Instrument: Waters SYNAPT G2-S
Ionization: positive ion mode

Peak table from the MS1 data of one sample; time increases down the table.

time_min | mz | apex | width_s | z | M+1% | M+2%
6.99 | 158.098 | 3.3e2 | 8 | - | - | -
6.99 | 245.138 | 3.3e2 | 4 | - | - | -
7.00 | 104.009 | 2.9e2 | 3 | - | - | -
7.00 | 122.061 | 3.0e2 | 2 | - | - | -
7.00 | 219.059 | 3.4e2 | 2 | - | - | -
7.00 | 277.100 | 3.2e2 | 1 | - | - | -
7.00 | 284.239 | 3.0e2 | 2 | - | - | -
7.00 | 317.053 | 3.0e2 | 5 | - | - | -
7.01 | 150.129 | 3.6e2 | 3 | - | - | -
7.01 | 200.149 | 2.9e2 | 1 | - | - | -
7.02 | 149.025 | 3.2e2 | 4 | - | - | -
7.03 | 334.226 | 3.4e2 | 2 | - | - | -
7.03 | 229.145 | 2.7e2 | 3 | - | - | -
7.03 | 199.096 | 3.6e2 | 6 | - | - | -
7.03 | 230.894 | 3.3e2 | 4 | - | - | -
7.03 | 295.093 | 3.0e2 | 1 | - | - | -
7.04 | 334.228 | 5.2e2 | 1 | - | - | -
7.04 | 199.098 | 3.3e2 | 2 | - | - | -
7.04 | 157.085 | 2.9e2 | 4 | - | - | -
7.04 | 302.084 | 2.4e2 | 2 | - | - | -
7.06 | 191.142 | 3.1e2 | 2 | - | - | -
7.06 | 150.130 | 2.6e2 | 3 | - | - | -
7.06 | 219.057 | 3.1e2 | 3 | - | - | -
7.07 | 173.082 | 3.2e2 | 1 | - | - | -
7.07 | 191.943 | 3.8e2 | 1 | - | - | -
7.08 | 100.957 | 2.9e2 | 7 | - | - | -
7.08 | 156.045 | 2.8e2 | 2 | - | - | -
7.08 | 281.105 | 2.5e2 | 1 | - | - | -
7.08 | 214.919 | 3.1e2 | 2 | - | - | -
7.09 | 216.132 | 2.8e2 | 4 | - | - | -
7.09 | 195.916 | 4.0e2 | 1 | - | - | -
7.09 | 173.080 | 3.1e2 | 2 | - | - | -
7.11 | 103.957 | 2.4e2 | 2 | - | - | -
7.12 | 137.043 | 3.2e2 | 2 | - | - | -
7.12 | 149.025 | 2.8e2 | 2 | - | - | -
7.12 | 504.322 | 2.8e2 | 1 | - | - | -
7.12 | 284.241 | 2.6e2 | 9 | - | - | -
7.12 | 219.056 | 2.5e2 | 2 | - | - | -
7.12 | 541.270 | 3.6e2 | 3 | - | - | -
7.13 | 503.314 | 4.5e2 | 4 | - | - | -
